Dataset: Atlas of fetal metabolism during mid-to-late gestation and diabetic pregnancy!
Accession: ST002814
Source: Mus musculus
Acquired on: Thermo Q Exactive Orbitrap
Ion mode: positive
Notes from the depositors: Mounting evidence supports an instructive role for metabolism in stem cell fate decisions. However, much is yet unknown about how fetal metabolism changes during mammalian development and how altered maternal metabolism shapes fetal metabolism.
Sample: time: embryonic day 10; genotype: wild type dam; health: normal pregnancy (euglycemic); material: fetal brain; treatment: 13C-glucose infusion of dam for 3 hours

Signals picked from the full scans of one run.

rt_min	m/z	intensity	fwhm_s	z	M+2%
4.03	308.090	1.1e4	23	-	-
4.03	413.122	1.1e4	19	-	-
4.08	332.170	2.0e5	23	-	-
4.08	298.114	1.2e5	39	1	-
4.08	188.068	8.1e4	19	-	-
4.08	526.218	7.8e4	26	1	-
4.08	404.217	7.8e4	29	1	-
4.08	270.154	5.9e4	36	-	-
4.08	167.083	5.4e4	23	-	-
4.08	103.055	4.9e4	26	-	-
4.08	149.081	4.8e4	39	-	-
4.08	149.060	4.6e4	26	-	-
4.08	131.049	3.1e4	26	-	-
4.08	336.191	3.0e4	42	-	-
4.08	167.147	2.2e4	19	-	-
4.08	288.091	2.1e4	22	-	-
4.08	180.102	1.9e4	112	-	-
4.08	212.149	1.9e4	39	-	-
4.08	231.143	1.8e4	93	-	-
4.08	207.113	1.6e4	19	-	-
4.08	91.054	1.4e4	23	-	-
4.08	421.137	1.3e4	19	-	-
4.08	548.295	1.3e4	13	-	-
4.08	110.072	1.1e4	19	-	-
4.14	166.030	1.3e5	23	1	-
4.14	166.110	1.3e5	26	-	-
4.14	166.079	1.0e5	29	-	-
4.14	212.084	8.9e4	119	-	-
4.14	212.179	8.1e4	29	-	-
4.14	372.242	7.7e4	110	-	-
4.14	166.057	4.4e4	29	-	-
4.14	227.139	3.8e4	42	-	-
4.14	406.133	3.1e4	16	-	-
4.14	152.038	3.1e4	36	-	-
4.14	324.128	2.9e4	33	-	-
4.14	150.076	2.1e4	33	-	-
4.14	329.084	1.9e4	39	-	-
4.14	104.099	1.5e4	106	-	-
4.20	258.081	1.2e5	26	-	-
4.20	166.064	1.1e5	26	-	-
4.20	212.130	8.6e4	19	-	-
4.20	302.159	6.8e4	19	-	-
4.20	252.124	6.5e4	26	-	-
4.20	101.060	6.1e4	26	-	-
4.20	166.092	5.2e4	29	-	-
4.20	186.221	4.5e4	62	-	-
4.20	200.128	4.3e4	59	-	-
4.20	257.084	3.4e4	26	-	-
4.20	446.218	2.9e4	13	-	-
4.20	166.050	2.8e4	29	-	-
4.20	198.133	2.6e4	29	-	-
4.20	83.050	1.8e4	16	-	-
4.20	280.143	1.7e4	16	-	-
4.20	180.032	1.3e4	22	-	-
4.25	159.063	1.4e5	33	-	-
4.25	299.163	6.6e4	16	-	-
4.25	298.166	6.5e4	23	-	-
4.25	88.098	6.3e4	13	-	-
4.25	281.140	6.0e4	23	-	-
4.25	88.085	5.6e4	13	-	-
4.25	255.134	3.7e4	23	-	-
4.25	137.124	3.5e4	16	-	-
4.25	137.098	2.9e4	20	-	-
4.25	168.123	2.7e4	36	-	-
4.25	328.176	2.2e4	23	-	-
4.25	384.203	1.9e4	16	-	-
4.25	167.037	1.5e4	19	-	-
4.25	277.199	1.4e4	93	-	-
4.25	143.118	1.3e4	23	-	-
4.25	71.050	1.2e4	13	-	-
4.30	89.080	1.9e5	16	-	-
4.30	88.054	5.3e4	20	-	-
4.30	254.140	3.7e4	20	-	-
4.30	212.050	2.4e4	33	-	-
4.30	303.121	1.4e4	16	-	-
4.35	132.120	8.4e4	13	-	-
4.35	361.138	7.5e4	52	-	-
4.35	129.102	6.3e4	19	-	-
4.35	132.095	6.0e4	33	-	-
4.35	573.173	4.3e4	36	1	-
4.35	132.080	3.8e4	13	-	-
4.35	137.038	3.0e4	23	-	-
4.35	350.144	3.0e4	26	-	-
4.35	251.128	1.9e4	16	-	-
4.41	298.185	2.2e5	20	1	-
4.41	119.070	2.1e5	13	-	-
4.41	262.164	1.9e5	42	1	-
4.41	268.175	1.8e5	16	-	-
4.41	137.046	1.7e5	55	1	-
4.41	212.013	1.2e5	20	-	-
4.41	212.128	1.2e5	58	-	-
4.41	214.099	9.8e4	134	-	-
4.41	212.105	9.1e4	154	-	-
4.41	492.233	8.0e4	16	-	-
4.41	212.103	7.2e4	65	-	-
4.41	158.081	6.3e4	160	-	-
4.41	231.108	5.9e4	33	-	-
4.41	212.112	5.6e4	20	-	-
4.41	239.102	4.9e4	30	-	-
4.41	176.092	3.8e4	132	-	-
4.41	372.148	3.8e4	20	-	-
4.41	365.095	3.8e4	26	-	-
4.41	412.234	3.7e4	16	-	-
4.41	212.054	3.3e4	96	-	-
4.41	367.102	2.9e4	33	-	-
4.41	366.098	2.5e4	26	-	-
4.41	438.196	2.3e4	16	-	-
4.41	144.056	2.2e4	23	-	-
4.41	255.217	2.1e4	26	-	-
4.41	164.037	2.0e4	23	-	-
4.41	196.080	1.8e4	93	-	-
4.41	144.084	1.7e4	20	-	-
4.41	144.081	1.7e4	29	-	-
4.41	400.160	1.6e4	29	-	-
4.41	201.123	1.5e4	30	-	-
4.41	104.043	1.5e4	81	-	-
4.41	394.188	1.4e4	68	-	-
4.41	251.054	1.3e4	42	-	-
4.41	330.059	1.2e4	23	-	-
4.41	282.221	1.1e4	20	-	-
4.47	200.176	1.7e5	20	1	-
4.47	85.028	8.7e4	16	-	-
4.47	258.108	6.0e4	36	-	-
4.47	235.080	5.4e4	185	-	-
4.47	221.091	3.3e4	30	-	-
4.47	136.076	3.2e4	23	-	-
4.47	258.094	2.9e4	20	-	-
4.47	384.067	2.2e4	30	-	-
4.47	601.333	2.1e4	42	-	-
4.47	137.027	2.1e4	23	-	-
4.47	326.180	2.0e4	20	-	-
4.47	146.060	1.9e4	16	-	-
4.47	104.083	1.4e4	77	-	-
4.47	178.086	1.2e4	20	-	-
4.52	217.068	1.9e5	36	1	-
4.52	370.233	1.7e5	36	1	-
4.52	197.113	1.5e5	16	-	-
4.52	76.076	1.3e5	33	-	-
4.52	206.161	1.1e5	39	-	-
4.52	231.074	7.8e4	29	-	-
4.52	192.065	5.6e4	26	-	-
4.52	132.082	5.3e4	30	-	-
4.52	204.103	5.3e4	42	-	-
4.52	205.135	4.3e4	13	-	-
4.52	268.140	3.7e4	26	-	-
4.52	132.093	3.5e4	33	-	-
4.52	173.128	3.1e4	64	-	-
4.52	420.179	3.0e4	23	-	-
4.52	166.097	2.3e4	55	-	-
4.52	413.372	2.3e4	13	-	-
4.52	214.126	1.6e4	23	-	-
4.58	164.083	1.2e5	32	-	-
4.58	126.078	1.0e5	32	-	-
4.58	168.077	9.6e4	36	-	-
4.58	204.138	7.0e4	20	-	-
4.58	205.203	6.2e4	36	-	-
4.58	342.310	4.7e4	29	-	-
4.58	514.311	4.6e4	36	-	-
4.58	253.129	3.0e4	39	-	-
4.58	256.096	3.0e4	23	-	-
4.58	267.133	2.6e4	20	-	-
4.58	206.173	2.5e4	29	-	-
4.58	221.103	2.5e4	23	-	-
4.58	307.093	2.1e4	23	-	-
4.58	144.148	1.3e4	23	-	-
4.63	205.121	1.5e5	20	-	-
4.63	219.097	1.2e5	42	-	-
4.63	204.163	1.2e5	23	-	-
4.63	127.123	1.2e5	19	-	-
4.63	163.079	1.0e5	29	-	-
4.63	241.079	6.0e4	36	-	-
4.63	261.120	5.2e4	176	-	-
4.63	132.109	4.8e4	23	-	-
4.63	176.066	4.5e4	26	-	-
4.63	205.093	3.4e4	32	-	-
4.63	165.086	3.2e4	23	-	-
4.63	115.123	2.3e4	42	-	-
4.63	299.171	1.7e4	23	-	-
4.68	85.028	1.4e5	29	-	-
4.68	206.139	1.3e5	32	-	-
4.68	206.137	1.2e5	20	-	-
4.68	102.066	6.2e4	26	-	-
4.68	122.069	5.2e4	23	-	-
4.68	198.087	4.8e4	36	-	-
4.68	206.143	4.6e4	16	-	-
4.68	100.112	3.9e4	26	-	-
4.68	206.113	3.0e4	26	-	-
4.68	259.103	2.6e4	22	-	-
4.68	444.269	2.2e4	20	-	-
4.68	413.140	2.0e4	20	-	-
4.68	161.092	1.8e4	19	-	-
4.68	171.100	1.7e4	68	-	-
4.68	107.071	1.7e4	106	-	-
4.68	240.109	1.6e4	30	-	-
4.68	84.081	1.5e4	20	-	-
4.74	193.095	1.5e5	75	-	-
4.74	132.107	1.4e5	39	-	-
4.74	186.112	1.3e5	32	-	-
4.74	132.106	1.0e5	36	-	-
4.74	133.099	9.3e4	45	-	-
4.74	190.082	7.7e4	26	-	-
4.74	145.049	7.2e4	33	-	-
4.74	222.107	6.0e4	32	-	-
4.74	186.160	5.0e4	20	-	-
4.74	201.196	4.9e4	20	-	-
4.74	445.164	4.9e4	87	-	-
4.74	344.192	4.7e4	39	-	-
4.74	102.091	4.5e4	39	-	-
4.74	132.081	4.4e4	42	-	-
4.74	350.191	3.2e4	26	-	-
4.74	210.079	3.1e4	33	-	-
4.74	409.067	1.8e4	13	-	-
4.74	263.196	1.8e4	23	-	-
4.74	83.061	1.7e4	176	-	-
4.74	395.086	1.4e4	13	-	-
4.79	132.141	1.9e5	39	-	-
4.79	206.207	1.4e5	32	-	-
4.79	132.085	1.4e5	45	-	-
4.79	206.097	9.6e4	32	-	-
4.79	204.159	9.2e4	20	-	-
4.79	321.201	5.2e4	23	-	-
4.79	133.108	4.5e4	39	-	-
4.79	676.206	4.2e4	39	-	-
4.79	207.126	3.7e4	29	-	-
4.79	193.154	3.5e4	13	-	-
4.79	127.061	3.4e4	42	-	-
4.79	319.054	3.4e4	16	-	-
4.79	107.967	3.0e4	23	-	-
4.79	85.026	2.5e4	26	-	-
4.79	202.118	2.2e4	26	-	-
4.79	332.185	2.1e4	132	-	-
4.84	118.094	2.2e5	29	-	-
4.84	204.203	1.9e5	42	1	-
4.84	118.080	1.8e5	26	-	-
4.84	204.048	1.4e5	26	1	-
4.84	164.092	1.1e5	45	-	-
4.84	209.068	7.4e4	52	-	-
4.84	392.147	6.8e4	35	-	-
4.84	206.054	4.8e4	26	-	-
4.84	220.100	3.8e4	39	-	-
4.84	366.186	3.0e4	19	-	-
4.84	323.208	2.3e4	19	-	-
4.84	441.142	2.0e4	22	-	-
4.84	416.027	2.0e4	138	-	-
4.84	251.054	1.9e4	19	-	-
4.90	118.076	1.7e5	19	-	-
4.90	150.037	8.8e4	19	-	-
4.90	176.139	7.6e4	32	-	-
4.90	155.045	6.3e4	45	-	-
4.90	140.034	2.7e4	44	-	-
4.90	491.252	2.4e4	19	-	-
4.90	320.181	2.0e4	19	-	-
4.95	104.053	1.7e5	29	-	-
4.95	150.106	1.5e5	26	-	-
4.95	150.077	1.3e5	16	-	-
4.95	187.107	8.9e4	32	-	-
4.95	211.069	5.1e4	32	-	-
4.95	252.162	4.7e4	32	-	-
4.95	194.022	4.5e4	16	-	-
4.95	388.189	4.4e4	32	-	-
4.95	319.114	4.1e4	23	-	-
5.01	118.105	2.0e5	22	-	-
5.01	130.050	1.8e5	42	-	-
5.01	132.121	8.1e4	49	-	-
5.01	358.227	5.1e4	96	-	-
5.01	172.040	4.4e4	22	-	-
5.01	102.055	4.1e4	35	-	-
5.01	291.069	2.5e4	19	-	-
5.01	290.268	2.2e4	44	-	-
5.01	354.284	1.6e4	63	-	-
5.06	118.095	2.2e5	32	-	-
5.06	227.079	1.6e5	19	-	-
5.06	150.010	1.4e5	26	-	-
5.06	150.039	1.2e5	22	-	-
5.06	151.058	9.9e4	26	-	-
5.06	106.050	8.2e4	28	-	-
5.06	154.072	7.5e4	32	-	-
5.06	150.066	7.2e4	28	-	-
5.06	243.053	6.6e4	16	-	-
5.06	217.118	5.9e4	45	-	-
5.06	141.029	5.9e4	25	-	-
5.06	170.042	4.7e4	25	-	-
5.06	251.196	4.7e4	16	-	-
5.06	227.063	4.6e4	25	-	-
5.06	150.082	4.3e4	16	-	-
5.06	150.050	4.0e4	23	-	-
5.06	269.087	3.9e4	32	-	-
5.06	288.191	3.6e4	26	-	-
5.06	201.159	3.3e4	41	-	-
5.06	89.108	3.1e4	45	-	-
5.06	150.046	2.3e4	16	-	-
5.06	336.176	1.8e4	16	-	-
5.11	118.078	1.8e5	32	-	-
5.11	150.008	1.2e5	22	-	-
5.11	150.079	1.2e5	29	-	-
5.11	116.107	9.4e4	32	-	-
5.11	176.128	8.2e4	63	-	-
5.11	119.016	6.1e4	25	-	-
5.11	146.060	6.1e4	25	-	-
5.11	409.186	5.0e4	16	-	-
5.11	136.042	5.0e4	22	-	-
5.11	134.076	4.2e4	32	-	-
5.11	134.134	3.9e4	29	-	-
5.11	159.091	2.8e4	35	-	-
5.11	274.175	2.5e4	142	-	-
5.11	363.141	2.4e4	29	-	-
5.11	98.097	2.0e4	26	-	-
5.11	100.112	1.7e4	53	-	-
5.11	228.232	1.7e4	54	-	-
5.17	144.081	3.3e4	26	-	-
5.17	362.148	3.2e4	26	-	-
5.17	141.113	2.6e4	73	-	-
5.17	310.175	2.2e4	22	-	-
5.17	375.201	1.8e4	13	-	-
5.17	198.112	1.7e4	44	-	-
5.22	132.065	1.4e5	29	-	-
5.22	416.184	1.2e5	22	1	-
5.22	114.055	1.1e5	29	-	-
5.22	400.243	9.2e4	163	-	-
5.22	616.071	2.7e4	35	-	-
5.22	456.103	2.6e4	51	-	-
5.22	174.149	2.4e4	47	-	-
5.22	420.196	2.1e4	48	-	-
5.22	186.123	1.7e4	44	-	-
5.22	205.066	1.7e4	13	-	-
5.22	257.169	1.6e4	28	-	-
5.22	242.158	1.6e4	47	-	-
5.22	277.199	1.5e4	47	-	-
5.27	213.123	1.8e5	83	1	-
5.27	205.082	1.4e5	29	-	-
5.27	212.104	9.6e4	63	-	-
5.27	245.016	8.8e4	41	-	-
5.27	147.076	4.7e4	38	-	-
5.27	382.199	4.3e4	50	-	-
5.27	201.041	3.9e4	19	-	-
5.27	428.080	3.5e4	19	-	-
5.27	404.984	3.1e4	38	-	-
5.27	325.160	2.5e4	31	-	-
5.27	308.144	2.5e4	19	-	-
5.27	483.118	2.2e4	13	-	-
5.27	734.565	2.2e4	60	-	-
5.27	221.092	2.1e4	22	-	-
5.32	139.050	2.0e5	28	-	-
5.32	261.144	1.9e5	26	1	-
5.32	301.011	9.5e4	32	-	-
5.32	327.007	7.4e4	44	-	-
5.32	382.092	4.8e4	19	-	-
5.32	527.052	4.1e4	25	-	-
5.32	192.050	3.8e4	38	-	-
5.32	634.166	3.5e4	22	-	-
5.32	509.041	3.4e4	25	-	-
5.32	450.096	3.3e4	28	-	-
5.32	244.074	3.2e4	19	-	-
5.32	538.095	3.0e4	35	-	-
5.32	261.084	2.9e4	26	-	-
5.32	418.163	2.7e4	22	-	-
5.32	469.049	2.7e4	13	-	-
5.32	134.081	2.5e4	47	-	-
5.32	208.092	2.2e4	19	-	-
5.32	257.124	2.1e4	28	-	-
5.32	266.123	2.0e4	41	-	-
5.32	400.029	2.0e4	16	-	-
5.32	642.151	1.9e4	16	-	-
5.32	123.055	1.9e4	41	-	-
5.32	104.083	1.8e4	50	-	-
5.32	406.181	1.8e4	38	-	-
5.32	782.566	1.7e4	47	-	-
5.32	316.985	1.6e4	16	-	-
5.32	202.107	1.4e4	22	-	-
5.38	194.048	1.9e5	32	1	-
5.38	371.157	1.9e5	25	1	-
5.38	279.029	1.8e5	22	-	-
5.38	239.008	1.4e5	28	-	-
5.38	295.128	1.2e5	28	1	-
5.38	212.175	1.2e5	22	-	-
5.38	445.060	1.0e5	28	-	-
5.38	152.047	9.6e4	1031	-	-
5.38	232.094	9.4e4	19	-	-
5.38	645.106	9.1e4	22	1	-
5.38	184.071	8.9e4	26	-	-
5.38	72.081	7.4e4	9	-	-
5.38	322.052	6.9e4	22	-	-
5.38	501.055	6.7e4	22	-	-
5.38	409.082	6.2e4	19	-	-
5.38	431.064	6.1e4	25	-	-
5.38	258.119	6.0e4	25	-	-
5.38	212.137	5.7e4	22	-	-
5.38	444.137	5.7e4	19	-	-
5.38	412.139	5.4e4	22	-	-
5.38	276.084	4.9e4	16	-	-
5.38	623.122	4.0e4	22	-	-
5.38	287.015	3.3e4	22	-	-
5.38	631.109	3.3e4	19	-	-
5.38	443.052	2.7e4	13	-	-
5.38	408.087	2.7e4	19	-	-
5.38	653.090	2.6e4	19	-	-
5.38	461.188	2.5e4	19	-	-
5.38	82.989	2.5e4	22	-	-
5.38	320.110	2.4e4	16	-	-
5.38	264.048	2.3e4	16	-	-
